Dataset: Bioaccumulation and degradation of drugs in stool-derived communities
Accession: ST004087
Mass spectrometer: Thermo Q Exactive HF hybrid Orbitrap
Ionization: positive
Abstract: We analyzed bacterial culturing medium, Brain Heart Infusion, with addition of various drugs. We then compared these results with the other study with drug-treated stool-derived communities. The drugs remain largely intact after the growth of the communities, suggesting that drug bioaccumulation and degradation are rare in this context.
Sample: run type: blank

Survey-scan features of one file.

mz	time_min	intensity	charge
107.0706	2.22	7.1e5	-
214.1015	2.22	1.9e5	-
353.8295	2.22	1.8e5	-
189.8885	2.22	1.2e5	-
191.8856	2.22	7.9e4	-
194.0813	2.22	7.5e4	-
240.1232	2.22	6.9e4	-
270.9333	2.22	6.7e4	-
142.0976	2.22	5.6e4	-
377.7828	2.22	5.4e4	-
360.7828	2.22	5.2e4	-
197.1674	2.22	4.9e4	-
385.3507	2.22	4.9e4	-
188.1284	2.22	4.6e4	-
205.8626	2.22	4.6e4	-
440.6737	2.22	4.5e4	-
60.0643	2.23	1.0e6	-
184.9331	2.23	3.5e5	-
198.1768	2.23	1.8e5	-
351.8324	2.23	1.5e5	-
355.8273	2.23	1.3e5	-
310.8059	2.23	1.1e5	-
365.8060	2.23	9.0e4	-
324.7796	2.23	6.4e4	-
379.7804	2.23	5.1e4	-
450.6526	2.23	5.0e4	-
274.1076	2.23	4.7e4	-
249.0089	2.23	4.6e4	-
220.9776	2.23	4.2e4	-
134.0602	2.23	4.1e4	-
155.1068	2.23	3.7e4	-
166.1074	2.23	3.6e4	-
208.8177	2.23	3.6e4	-
191.1280	2.23	3.4e4	-
105.0743	2.23	3.1e4	-
145.1701	2.23	3.1e4	-
141.0912	2.23	3.1e4	-
186.9301	2.24	1.9e5	-
312.8030	2.24	9.5e4	-
251.8889	2.24	7.1e4	-
372.7598	2.24	5.9e4	-
79.9902	2.24	5.4e4	-
112.0396	2.24	5.3e4	-
206.8207	2.24	4.0e4	-
191.0817	2.24	3.9e4	-
370.7618	2.24	3.7e4	-
243.1342	2.24	2.7e4	-
199.1049	2.24	5.2e5	-
360.8294	2.24	8.7e4	-
229.9068	2.24	8.1e4	-
298.8292	2.24	7.8e4	-
230.9152	2.24	5.4e4	-
388.3423	2.24	3.7e4	-
163.0943	2.24	3.7e4	-
87.0557	2.24	3.6e4	-
171.1381	2.24	3.5e4	-
82.9454	2.24	3.1e4	-
150.1126	2.25	1.6e5	-
139.0728	2.25	1.1e5	-
132.1077	2.25	9.7e4	-
356.7881	2.25	6.1e4	-
98.9846	2.25	5.1e4	-
153.1023	2.25	4.9e4	-
96.9222	2.25	4.7e4	-
339.8563	2.25	3.8e4	-
206.0670	2.25	3.6e4	-
217.0975	2.25	3.2e4	-
142.9913	2.25	3.2e4	-
100.0761	2.26	9.6e5	-
320.8841	2.26	1.4e5	-
170.9611	2.26	1.1e5	-
335.8193	2.26	7.3e4	-
145.1085	2.26	4.9e4	-
316.8918	2.26	4.9e4	-
171.1129	2.26	4.8e4	-
190.1226	2.26	3.7e4	-
169.1225	2.26	3.1e4	-
60.0643	2.27	7.5e5	-
107.0706	2.27	6.6e5	-
254.1613	2.27	5.2e5	1
318.8868	2.27	3.1e5	-
196.1592	2.27	1.3e5	-
132.0964	2.27	1.0e5	-
345.8478	2.27	9.6e4	-
201.1348	2.27	5.3e4	-
227.1390	2.27	5.2e4	-
294.2065	2.27	4.0e4	-
322.8835	2.27	3.9e4	-
114.0916	2.27	1.0e6	-
214.0802	2.27	2.1e5	-
305.8996	2.27	1.7e5	-
77.0395	2.27	1.4e5	-
196.1612	2.27	1.3e5	-
214.1457	2.27	1.2e5	-
214.0740	2.27	8.7e4	-
302.9160	2.27	6.4e4	-
329.9182	2.27	5.9e4	-
295.8711	2.27	5.5e4	-
75.0558	2.27	5.0e4	-
195.1130	2.27	5.0e4	-
128.9509	2.27	4.6e4	-
174.0551	2.27	3.3e4	-
137.1074	2.27	3.3e4	-
175.0866	2.27	2.8e4	-
160.0230	2.28	5.0e4	-
433.3315	2.28	3.8e4	-
186.1126	2.28	3.3e4	-
302.0216	2.29	1.5e5	-
254.0927	2.29	1.4e5	-
362.0250	2.29	9.6e4	-
440.9760	2.29	9.0e4	-
309.0470	2.29	7.7e4	-
133.0992	2.29	7.3e4	-
188.0706	2.29	7.0e4	-
101.0794	2.29	6.9e4	-
140.0820	2.29	6.1e4	-
341.0514	2.29	5.2e4	-
167.1545	2.29	4.8e4	-
213.1235	2.29	4.4e4	-
142.0501	2.29	3.6e4	-
228.0689	2.29	3.6e4	-
151.0618	2.29	3.5e4	-
115.0505	2.29	3.2e4	-
109.1015	2.29	3.1e4	-
191.0896	2.29	9.6e5	-
300.0247	2.29	6.1e5	-
305.0745	2.29	2.4e5	-
332.0354	2.29	2.2e5	-
451.0048	2.29	2.2e5	-
135.0967	2.29	2.0e5	-
473.1695	2.29	1.8e5	-
419.2502	2.29	1.7e5	-
214.1019	2.29	1.6e5	-
322.0066	2.29	1.5e5	-
509.1468	2.29	1.5e5	-
150.0853	2.29	1.4e5	-
205.0974	2.29	1.1e5	-
213.2076	2.29	1.1e5	-
89.1078	2.29	9.9e4	-
211.1259	2.29	9.3e4	-
164.1232	2.29	9.3e4	-
163.1173	2.29	9.1e4	-
148.1060	2.29	7.9e4	-
136.1059	2.29	6.9e4	-
186.1854	2.29	5.7e4	-
442.9749	2.29	5.4e4	-
385.2453	2.29	5.1e4	-
171.0764	2.29	4.7e4	-
232.1123	2.29	4.6e4	-
117.1389	2.29	4.6e4	-
163.1710	2.29	3.5e4	-
145.0973	2.29	3.4e4	-
324.0037	2.30	7.1e4	-
174.1278	2.30	6.2e4	-
197.1675	2.30	5.8e4	-
156.1496	2.30	4.3e4	-
147.1624	2.30	4.2e4	-
158.0966	2.30	4.0e4	-
178.0357	2.30	3.4e4	-
188.1071	2.30	3.1e4	-
60.0643	2.31	5.5e5	-
129.1388	2.31	2.6e5	-
169.1055	2.31	2.3e5	-
213.1177	2.31	1.8e5	-
98.5944	2.31	6.6e4	-
244.1911	2.31	3.4e4	-
246.0902	2.31	3.3e4	-
214.1499	2.31	9.4e4	-
147.6364	2.31	6.0e4	-
79.9902	2.31	4.7e4	-
229.1185	2.31	3.1e4	-
196.0972	2.32	7.6e4	-
196.1844	2.32	5.0e4	-
417.6641	2.32	4.6e4	-
273.0535	2.32	3.2e4	-
232.0268	2.33	5.8e4	-
261.9177	2.33	4.1e4	-
125.0711	2.33	1.0e6	-
214.0803	2.33	1.8e5	-
426.2230	2.33	1.4e5	2
196.1610	2.33	1.4e5	-
226.1552	2.33	1.3e5	-
132.0973	2.33	1.2e5	-
112.1124	2.33	1.1e5	-
132.0738	2.33	8.0e4	-
263.0247	2.33	5.4e4	-
140.0708	2.33	4.3e4	-
102.1155	2.33	3.5e4	-
172.0969	2.33	3.4e4	-
432.2384	2.33	3.3e4	-
134.1089	2.33	3.0e4	-
104.0709	2.34	7.0e5	-
390.7045	2.34	2.5e5	2
77.0395	2.34	1.3e5	-
183.1018	2.34	3.8e4	-
114.1280	2.34	3.4e4	-
566.5716	2.34	2.6e4	-
203.2232	2.35	1.0e6	1
227.0864	2.35	7.8e5	-
205.1044	2.35	2.7e5	-
128.0569	2.35	1.8e5	-
243.0603	2.35	1.3e5	-
199.9175	2.35	5.9e4	-
145.0721	2.35	5.6e4	-
380.2354	2.35	5.6e4	-
251.8889	2.35	4.7e4	-
260.8056	2.35	4.5e4	-
191.1279	2.35	3.2e4	-
195.1133	2.35	3.0e4	-
106.0866	2.36	3.2e5	-
229.1549	2.36	1.7e5	-
326.9204	2.36	6.8e4	-
277.8605	2.36	6.3e4	-
183.1130	2.36	5.3e4	-
76.0762	2.36	4.5e4	-
186.9301	2.36	4.3e4	-
60.0643	2.36	4.9e5	-
287.8889	2.36	2.8e5	-
131.9299	2.36	1.6e5	-
199.9755	2.36	1.2e5	-
223.1079	2.36	9.4e4	-
174.9571	2.36	8.8e4	-
214.0704	2.36	7.5e4	-
295.8708	2.36	4.3e4	-
335.8191	2.36	3.3e4	-
228.1345	2.36	2.8e4	-
330.9162	2.37	9.6e4	-
196.2189	2.37	5.9e4	-
229.9068	2.37	5.8e4	-
196.1554	2.37	5.5e4	-
282.9106	2.37	5.4e4	-
149.9405	2.37	4.9e4	-
285.8937	2.37	4.5e4	-
193.9593	2.37	4.0e4	-
88.0510	2.37	3.6e4	-
198.2359	2.37	3.2e4	-
206.1357	2.38	3.8e5	-
85.0289	2.38	1.1e5	-
193.9303	2.38	6.4e4	-
314.8501	2.38	6.4e4	-
176.9528	2.38	4.9e4	-
212.1031	2.38	4.2e4	-
215.1180	2.38	3.9e4	-
212.0921	2.38	3.5e4	-
96.0812	2.38	3.5e4	-
120.0810	2.38	9.6e5	-
242.1187	2.38	2.0e5	-
234.9567	2.38	2.0e5	-
214.0740	2.38	9.1e4	-
299.9128	2.38	6.3e4	-
197.1674	2.38	5.7e4	-
100.0873	2.38	4.7e4	-
380.8868	2.38	4.3e4	-
316.8916	2.38	4.2e4	-
151.0867	2.38	3.6e4	-
157.9740	2.38	3.5e4	-
137.1074	2.38	2.4e4	-
89.0350	2.39	1.6e5	-
332.8930	2.39	7.3e4	-
132.0755	2.39	6.9e4	-
154.0612	2.39	6.7e4	-
160.9646	2.39	5.5e4	-
304.9162	2.39	4.5e4	-
372.8402	2.39	3.9e4	-
193.1086	2.39	3.7e4	-
213.1134	2.39	3.3e4	-
328.9156	2.40	4.3e5	-
201.9912	2.40	1.6e5	-
131.0898	2.40	5.4e4	-
201.9759	2.40	4.9e4	-
73.0653	2.40	3.8e4	-
212.1491	2.40	3.5e4	-
271.9169	2.40	3.4e4	-
300.9206	2.40	3.2e4	-
319.8877	2.40	3.1e4	-
388.3422	2.40	3.1e4	-
103.9561	2.40	2.8e4	-
226.0123	2.41	5.1e4	-
286.8921	2.41	4.2e4	-
157.0972	2.41	4.1e4	-
199.9882	2.41	4.1e4	-
133.0609	2.41	3.8e4	-
307.8997	2.41	3.7e4	-
251.1279	2.41	3.1e4	-
125.0711	2.41	8.7e5	-
62.0606	2.41	1.7e5	-
214.1011	2.41	1.6e5	-
355.8764	2.41	1.2e5	-
214.1055	2.41	7.6e4	-
368.8601	2.41	5.3e4	-
228.1455	2.41	4.8e4	-
161.1173	2.41	4.3e4	-
109.1014	2.41	3.6e4	-
132.0962	2.42	1.2e5	-
254.9494	2.42	6.9e4	-
494.8119	2.42	5.5e4	-
158.9853	2.42	5.4e4	-
414.8410	2.42	5.4e4	-
382.8691	2.42	3.5e4	-
271.1376	2.43	7.9e4	-
155.1180	2.43	6.5e4	-
77.0395	2.43	1.1e5	-
388.9562	2.43	5.2e4	-
253.0545	2.44	6.0e5	-
248.0047	2.44	3.5e5	-
107.0866	2.44	3.5e5	-
153.0772	2.44	3.2e5	-
111.0970	2.44	2.0e5	-
310.0047	2.44	1.5e5	-
159.0981	2.44	1.3e5	-
60.0752	2.44	1.3e5	-
152.0708	2.44	8.7e4	-
94.0706	2.44	8.3e4	-
262.0293	2.44	7.9e4	-
400.9847	2.44	7.5e4	-
154.0835	2.44	7.5e4	-
158.6675	2.44	6.5e4	-
151.0618	2.44	5.7e4	-
282.0159	2.44	5.0e4	-
186.9563	2.44	4.9e4	-
258.0335	2.45	7.5e5	-
140.0758	2.45	4.8e5	-
175.1190	2.45	4.8e5	-
369.1294	2.45	4.4e5	-
280.0154	2.45	3.7e5	-
159.1080	2.45	2.9e5	-
398.9847	2.45	2.0e5	-
391.1109	2.45	1.9e5	-
260.0340	2.45	1.8e5	-
257.0262	2.45	1.7e5	-
202.0726	2.45	1.6e5	-
66.0426	2.45	1.5e5	-
269.9867	2.45	1.5e5	-
250.0016	2.45	9.7e4	-
114.0992	2.45	9.0e4	-
331.9868	2.45	8.3e4	-
174.0874	2.45	7.1e4	-
171.0765	2.45	5.7e4	-
157.5524	2.45	5.3e4	-
425.9459	2.45	4.7e4	-
169.0609	2.45	3.4e4	-
127.0504	2.45	3.3e4	-
226.9749	2.45	3.1e4	-
126.0914	2.45	2.8e4	-
132.1295	2.45	8.3e4	-
128.9509	2.45	5.2e4	-
128.0820	2.45	3.8e4	-
165.1371	2.45	3.6e4	-
170.0966	2.45	3.1e4	-
122.0814	2.46	2.5e5	-
87.0445	2.46	2.1e5	-
156.0768	2.46	1.8e5	-
118.0816	2.46	1.0e5	-
138.0551	2.46	5.8e4	-
96.0812	2.46	3.2e4	-
87.0923	2.46	3.0e4	-
87.0557	2.46	2.8e4	-
214.1016	2.47	1.6e5	-
145.0972	2.47	8.2e4	-
261.1098	2.47	5.0e4	-
328.1391	2.47	4.1e4	-
363.1722	2.47	3.8e4	-
251.8887	2.47	3.8e4	-
137.0654	2.47	3.4e4	-
306.9156	2.47	3.4e4	-
151.0354	2.47	3.1e4	-
148.0969	2.47	7.6e4	-
214.1055	2.47	7.2e4	-
199.9174	2.47	5.3e4	-
212.0919	2.47	4.0e4	-
213.1598	2.47	3.8e4	-
75.0558	2.47	3.6e4	-
236.9387	2.48	1.7e5	-
160.9857	2.48	1.3e5	-
146.0925	2.48	1.1e5	-
168.9196	2.48	8.6e4	-
314.8498	2.48	6.4e4	-
162.9811	2.48	5.3e4	-
187.9465	2.48	3.8e4	-
303.8838	2.48	3.8e4	-
357.8772	2.48	3.5e4	-
142.0500	2.48	3.3e4	-
209.9462	2.49	3.0e5	-
253.9654	2.49	1.4e5	-
263.8997	2.49	1.4e5	-
167.0129	2.49	9.6e4	-
125.9865	2.49	9.3e4	-
277.9654	2.49	8.3e4	-
261.9175	2.49	6.5e4	-
487.8385	2.49	5.8e4	-
174.9571	2.49	5.0e4	-
418.7864	2.49	4.9e4	-
230.9493	2.49	4.9e4	-
382.8373	2.49	4.7e4	-
60.0814	2.49	3.6e4	-
96.9222	2.49	3.6e4	-
220.8910	2.49	2.7e4	-
381.8696	2.49	1.3e5	1
212.9387	2.49	1.0e5	-
470.8118	2.49	6.5e4	-
